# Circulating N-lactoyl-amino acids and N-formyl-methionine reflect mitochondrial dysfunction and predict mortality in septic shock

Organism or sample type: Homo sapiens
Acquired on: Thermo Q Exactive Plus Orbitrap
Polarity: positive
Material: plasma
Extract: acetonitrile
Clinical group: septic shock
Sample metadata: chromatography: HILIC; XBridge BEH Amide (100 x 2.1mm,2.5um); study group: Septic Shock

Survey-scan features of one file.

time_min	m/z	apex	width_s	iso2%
1.44	185.115	1.2e6	3	-
1.44	166.086	6.8e5	3	-
1.44	128.071	5.0e5	5	-
1.44	149.060	3.6e5	5	-
1.44	279.159	2.3e5	5	-
1.46	273.054	1.1e6	5	-
1.46	581.239	8.1e5	3	-
1.46	198.128	7.1e5	5	-
1.46	662.025	7.0e5	6	-
1.46	140.107	5.9e5	5	-
1.46	142.123	5.4e5	5	-
1.46	131.107	4.1e5	5	-
1.46	191.164	3.9e5	3	-
1.46	299.258	3.9e5	6	-
1.46	207.102	3.7e5	7	-
1.46	171.149	3.7e5	7	-
1.46	130.086	3.4e5	5	-
1.46	118.065	3.1e5	5	-
1.46	161.096	2.8e5	13	-
1.46	183.102	2.7e5	3	-
1.46	169.097	2.7e5	6	-
1.46	183.149	2.4e5	6	-
1.46	128.107	2.3e5	6	-
1.46	400.117	2.3e5	5	-
1.46	98.983	1.6e5	10	-
1.46	86.096	1.5e5	14	-
1.48	820.583	1.2e6	6	-
1.48	149.117	9.9e5	6	-
1.48	790.574	9.9e5	5	-
1.48	363.216	9.9e5	6	-
1.48	80.049	8.7e5	6	-
1.48	822.634	8.2e5	6	27
1.48	559.260	6.8e5	5	-
1.48	84.394	5.0e5	9	-
1.48	830.567	4.7e5	5	-
1.48	182.081	4.6e5	7	-
1.48	279.064	4.2e5	7	-
1.48	88.288	4.0e5	5	-
1.48	325.248	3.9e5	5	-
1.48	848.651	3.7e5	7	-
1.48	860.616	3.5e5	5	-
1.48	227.164	3.3e5	6	-
1.48	846.637	2.8e5	5	-
1.48	251.185	2.4e5	5	-
1.48	764.558	2.4e5	6	-
1.48	776.559	2.1e5	6	-
1.48	850.667	2.1e5	9	-
1.48	874.665	1.3e5	7	-
1.50	87.509	6.8e5	3	-
1.50	84.619	5.3e5	3	-
1.50	822.598	5.0e5	7	-
1.50	750.543	3.9e5	7	-
1.50	778.537	3.0e5	6	-
1.50	195.639	2.8e5	6	-
1.50	85.397	2.5e5	6	-
1.50	92.955	2.0e5	7	-
1.50	778.575	1.8e5	9	-
1.50	310.155	1.7e5	9	-
1.50	93.021	1.2e5	18	-
1.52	87.286	1.2e6	7	-
1.52	792.552	9.2e5	8	-
1.52	742.574	8.5e5	8	-
1.52	384.122	5.7e5	7	30
1.52	86.096	4.3e5	12	-
1.52	748.527	4.1e5	6	-
1.52	724.527	3.3e5	7	-
1.52	790.538	2.4e5	7	-
1.52	90.400	1.7e5	8	-
1.54	770.566	1.2e6	7	-
1.54	98.984	8.1e5	10	-
1.54	754.538	8.0e5	7	-
1.54	86.949	7.4e5	7	-
1.54	125.000	7.3e5	8	-
1.54	84.060	7.2e5	6	-
1.54	492.102	5.0e5	6	-
1.54	189.639	5.0e5	7	-
1.54	184.068	3.5e5	12	-
1.54	90.289	3.4e5	8	-
1.54	800.613	2.6e5	7	-
1.54	189.890	2.1e5	8	-
1.54	72.081	2.0e5	8	-
1.54	169.133	1.7e5	7	-
1.54	71.072	1.5e5	12	-
1.54	85.393	1.1e5	5	-
1.56	744.589	1.2e6	7	-
1.56	746.605	1.1e6	10	-
1.56	766.536	1.1e6	8	-
1.56	84.731	6.4e5	8	-
1.56	81.393	6.1e5	6	-
1.56	718.573	5.7e5	6	-
1.56	135.102	5.0e5	13	-
1.56	624.446	3.5e5	6	-
1.56	704.522	2.9e5	5	-
1.56	81.504	2.4e5	6	-
1.56	431.315	2.3e5	5	-
1.56	388.153	1.9e5	6	-
1.56	82.726	1.6e5	6	-
1.56	151.063	1.6e5	10	-
1.56	87.172	1.5e5	7	-
1.56	196.647	1.2e5	8	-
1.58	718.537	1.1e6	6	-
1.58	742.537	7.5e5	8	-
1.58	156.102	6.5e5	9	-
1.58	159.101	5.3e5	3	-
1.58	193.143	5.1e5	3	-
1.58	211.144	4.7e5	7	-
1.58	720.552	4.3e5	6	-
1.58	87.622	3.8e5	9	-
1.58	194.139	3.3e5	5	-
1.58	177.112	2.8e5	6	-
1.58	720.588	2.6e5	7	-
1.58	81.617	2.3e5	3	-
1.58	87.734	2.0e5	9	-
1.60	195.088	1.0e6	6	-
1.60	774.563	9.7e5	5	-
1.60	776.578	5.9e5	6	-
1.60	298.347	4.4e5	3	-
1.60	165.091	4.1e5	6	-
1.60	256.300	4.1e5	5	-
1.60	329.232	3.5e5	5	-
1.60	798.563	3.3e5	5	-
1.60	130.065	3.0e5	12	-
1.60	155.118	1.9e5	6	-
1.60	213.160	1.6e5	6	-
1.60	215.175	1.6e5	5	-
1.62	785.649	1.2e6	6	-
1.62	371.149	1.1e6	6	-
1.62	727.574	9.2e5	5	-
1.62	673.527	9.2e5	5	-
1.62	675.271	8.6e5	6	-
1.62	78.173	7.8e5	6	-
1.62	809.648	6.3e5	6	-
1.62	425.345	5.9e5	4	-
1.62	904.589	5.6e5	5	23
1.62	398.326	5.1e5	5	-
1.62	783.635	3.9e5	6	-
1.62	691.266	3.4e5	6	-
1.62	197.128	3.3e5	7	-
1.62	158.117	3.2e5	12	-
1.62	717.589	3.2e5	5	-
1.62	691.565	3.0e5	4	-
1.62	627.534	2.9e5	4	-
1.62	304.300	2.9e5	5	-
1.62	715.574	2.7e5	5	-
1.62	687.543	2.0e5	5	-
1.62	560.378	2.0e5	5	-
1.62	229.131	1.9e5	5	-
1.62	167.107	1.5e5	8	-
1.62	158.976	1.5e5	5	-
1.62	279.159	1.2e5	16	-
1.62	272.222	1.2e5	8	-
1.62	464.283	1.0e5	8	-
1.62	226.090	7.9e4	10	-
1.64	816.621	5.9e5	9	-
1.64	649.989	5.0e5	6	-
1.64	157.083	4.2e5	8	-
1.64	799.668	4.1e5	6	-
1.64	372.311	3.2e5	5	-
1.64	152.128	2.6e5	8	-
1.64	840.623	2.0e5	15	-
1.64	330.246	2.0e5	4	-
1.64	725.558	1.9e5	5	-
1.64	90.091	1.5e5	53	-
1.64	797.654	1.3e5	5	-
1.64	200.997	1.2e5	18	-
1.64	743.606	9.9e4	5	-
1.66	370.295	9.7e5	5	-
1.66	365.232	5.4e5	13	-
1.66	818.637	4.3e5	8	-
1.66	179.128	4.2e5	13	-
1.66	199.001	3.2e5	18	-
1.66	301.118	3.1e5	13	-
1.66	498.107	2.6e5	5	-
1.66	582.245	2.0e5	19	-
1.66	844.653	2.0e5	8	-
1.66	300.134	1.7e5	22	-
1.66	284.116	1.1e5	14	-
1.66	302.074	9.8e4	8	-
1.66	146.060	8.4e4	18	-
1.68	583.255	1.1e6	6	-
1.68	299.139	1.1e6	6	-
1.68	344.185	8.6e5	6	-
1.68	546.356	5.5e5	6	-
1.68	568.339	4.9e5	6	-
1.68	358.295	3.3e5	6	-
1.68	602.299	2.3e5	4	-
1.68	136.076	2.2e5	11	-
1.68	285.124	2.1e5	22	-
1.68	204.087	2.0e5	4	-
1.68	216.159	1.3e5	12	-
1.68	318.145	1.2e5	12	-
1.70	368.279	9.3e5	5	-
1.70	510.355	7.3e5	5	-
1.70	524.093	3.1e5	4	-
1.70	542.323	2.3e5	5	-
1.70	356.279	1.7e5	5	-
1.72	344.279	7.3e5	5	-
1.72	526.292	5.3e5	6	-
1.72	392.145	3.6e5	6	-
1.72	302.215	3.2e5	5	-
1.72	543.129	3.0e5	5	-
1.72	896.769	3.0e5	19	-
1.72	508.376	2.2e5	5	-
1.72	554.393	2.1e5	5	-
1.72	350.071	1.8e5	5	-
1.74	482.324	9.1e5	6	-
1.74	342.264	9.0e5	6	-
1.74	494.324	8.4e5	6	-
1.74	518.322	7.5e5	6	-
1.74	502.292	5.5e5	6	-
1.74	416.316	3.0e5	5	-
1.74	484.092	2.5e5	5	-
1.74	899.788	2.4e5	34	-
1.74	184.060	2.3e5	10	-
1.74	870.754	1.3e5	13	-
1.74	486.089	1.2e5	6	-
1.74	534.295	1.2e5	6	-
1.74	104.107	1.0e5	8	-
1.74	924.799	7.8e4	11	-
1.74	922.784	6.5e4	8	-
1.76	137.071	6.2e5	16	-
1.76	480.308	3.9e5	7	-
1.76	846.753	1.6e5	33	-
1.76	482.360	1.6e5	5	-
1.76	250.126	1.2e5	11	-
1.76	913.795	1.2e5	20	-
1.76	917.823	6.8e4	7	-
1.76	130.159	5.6e4	10	-
1.76	301.096	5.6e4	6	-
1.76	157.975	5.3e4	10	-
1.78	872.770	7.0e5	32	-
1.78	132.102	3.5e5	12	-
1.78	195.113	3.3e5	11	-
1.78	72.081	3.0e5	52	-
1.78	201.044	2.3e5	11	-
1.78	915.811	1.5e5	47	-
1.78	112.076	1.2e5	14	-
1.78	144.982	1.1e5	20	-
1.78	414.337	9.8e4	10	-
1.78	878.807	7.8e4	8	-
1.78	346.176	7.5e4	8	-
1.78	243.134	6.4e4	10	-
1.78	161.117	6.1e4	10	-
1.78	820.737	5.9e4	6	-
1.78	224.038	5.0e4	6	-
1.80	192.105	4.4e5	13	-
1.80	898.784	4.1e5	33	-
1.80	454.292	4.1e5	6	-
1.80	478.293	3.2e5	6	-
1.80	249.097	2.9e5	16	-
1.80	128.107	2.5e5	14	-
1.80	141.102	2.4e5	16	-
1.80	111.055	1.5e5	10	-
1.80	529.114	1.5e5	6	-
1.80	340.248	1.5e5	7	-
1.80	330.264	1.2e5	6	-
1.80	154.086	1.2e5	13	-
1.80	194.118	1.0e5	17	-
1.80	175.034	7.4e4	12	-
1.80	78.285	7.4e4	5	-
1.80	726.559	7.1e4	5	-
1.80	473.221	7.0e4	6	-
1.80	410.176	5.9e4	5	-
1.80	111.092	5.6e4	11	-
1.82	144.102	9.1e5	8	-
1.82	179.118	5.3e5	10	-
1.82	126.091	3.8e5	8	-
1.82	400.342	3.5e5	6	-
1.82	673.527	2.5e5	7	-
1.82	408.180	2.4e5	17	-
1.82	904.590	2.0e5	6	-
1.82	145.076	1.9e5	17	-
1.82	468.308	1.5e5	6	-
1.82	238.165	9.2e4	11	-
1.82	187.144	8.9e4	8	-
1.82	104.992	8.5e4	13	-
1.82	157.050	7.7e4	7	-
1.82	97.040	6.8e4	6	-
1.84	199.144	6.1e5	7	-
1.84	101.073	3.0e5	8	-
1.84	122.096	2.1e5	14	-
1.84	169.097	1.3e5	8	-
1.84	102.055	1.1e5	7	-
1.84	723.541	1.1e5	7	-
1.84	101.071	7.1e4	10	-
1.86	181.072	1.2e6	13	-
1.86	86.060	8.9e5	9	-
1.86	192.159	4.3e5	8	-
1.86	213.098	1.2e5	9	-
1.86	104.071	1.1e5	17	-
1.86	205.086	9.5e4	20	-
1.86	70.029	8.7e4	5	-
1.86	138.091	6.5e4	7	-
1.86	227.995	5.6e4	6	-
1.86	927.817	5.5e4	11	-
1.88	126.012	1.1e6	11	-
1.88	80.049	6.2e5	5	-
1.88	225.999	6.2e5	19	-
1.88	246.068	5.6e5	14	-
1.88	209.054	4.8e5	16	-
1.88	267.052	4.8e5	11	-
1.88	218.092	3.2e5	11	-
1.88	259.079	2.2e5	12	-
1.88	204.087	1.5e5	19	-
1.88	149.071	1.2e5	7	-
1.88	138.055	1.2e5	16	-
1.90	227.059	3.5e5	9	-
1.90	190.090	2.6e5	12	-
1.90	303.124	2.3e5	9	-
1.90	135.092	1.3e5	7	-
1.90	189.026	1.1e5	8	-
1.90	115.050	9.3e4	7	-
1.90	109.101	6.2e4	8	-
1.92	328.233	8.5e5	14	-
1.92	321.130	6.4e5	15	-
1.92	89.058	4.1e5	19	-
1.92	178.090	3.1e5	13	-
1.92	198.033	1.8e5	12	-
1.92	84.284	1.5e5	15	-
1.92	141.066	1.1e5	9	-
1.94	388.233	1.3e6	17	-
1.94	175.087	1.1e6	16	-
1.94	300.184	7.3e5	13	-
1.94	432.256	7.0e5	17	-
1.94	300.188	6.2e5	14	-
1.94	239.136	3.4e5	5	-
1.94	123.055	3.2e5	10	-
1.94	247.075	2.6e5	5	-
1.94	848.769	2.4e5	39	-
1.94	455.207	2.4e5	7	-
1.94	248.069	2.3e5	9	-
1.94	429.281	1.9e5	13	-
1.94	385.254	1.6e5	12	-
1.94	233.079	1.6e5	12	-
1.94	119.090	8.7e4	5	-
1.95	344.211	1.0e6	13	-
1.95	217.105	8.0e5	13	-
1.95	344.256	4.9e5	15	-
1.95	388.288	4.8e5	16	-
1.95	306.160	3.4e5	17	-
1.95	300.225	2.5e5	7	-
1.95	542.265	1.9e5	15	-
1.95	262.134	1.3e5	13	-
1.95	303.100	8.5e4	8	-
1.97	284.207	6.8e5	12	-
1.97	89.058	5.2e5	8	-
1.97	344.445	2.0e5	13	-
1.97	75.049	1.7e5	15	-
1.97	347.737	1.4e5	7	-
1.97	132.044	1.3e5	13	-
1.97	208.057	1.1e5	14	-
1.99	118.086	9.0e5	21	-
1.99	225.069	8.2e5	15	-
1.99	277.105	4.6e5	14	-
1.99	240.180	3.3e5	13	-
1.99	283.191	2.5e5	15	-
1.99	344.011	1.9e5	10	-
1.99	165.066	1.7e5	12	-
1.99	473.307	1.6e5	15	-
1.99	878.807	1.3e5	20	-
2.01	261.131	9.6e5	16	-
2.01	541.262	9.4e5	10	-
2.01	372.258	8.0e5	16	-
2.01	80.049	6.4e5	71	-
2.01	266.172	4.1e5	20	-
2.01	523.341	4.0e5	16	-
2.01	86.055	3.5e5	15	-
2.01	503.306	2.9e5	15	-
2.01	902.814	2.8e5	38	-
2.01	879.739	2.1e5	14	-
2.01	504.338	2.1e5	15	-
2.01	258.066	1.9e5	14	-
2.01	91.311	1.0e5	13	-
2.01	71.175	1.0e5	10	-
2.01	98.060	8.0e4	18	-
2.03	525.288	1.1e6	16	-
2.03	566.364	1.1e6	19	-
2.03	177.112	1.0e6	13	-
2.03	126.091	9.7e5	10	-
2.03	569.314	5.9e5	16	-
2.03	876.799	5.3e5	44	-
2.03	585.287	3.9e5	15	-
2.03	900.800	3.8e5	39	-
2.03	97.062	3.3e5	17	-
2.03	142.086	2.5e5	13	-
2.03	460.282	2.2e5	16	-
2.03	108.068	2.2e5	16	-
2.03	221.138	2.1e5	15	-
2.03	654.417	2.1e5	19	-
2.03	277.144	2.1e5	23	-
2.03	387.994	2.0e5	14	-
2.03	244.058	1.9e5	41	-
2.03	629.314	1.9e5	15	-
2.03	158.060	1.6e5	22	-
2.03	119.075	1.4e5	16	-
2.03	174.112	1.1e5	10	-
2.05	168.123	7.7e5	12	-
2.05	223.053	6.0e5	24	-
2.05	416.285	5.3e5	17	-
2.05	125.107	4.4e5	13	-
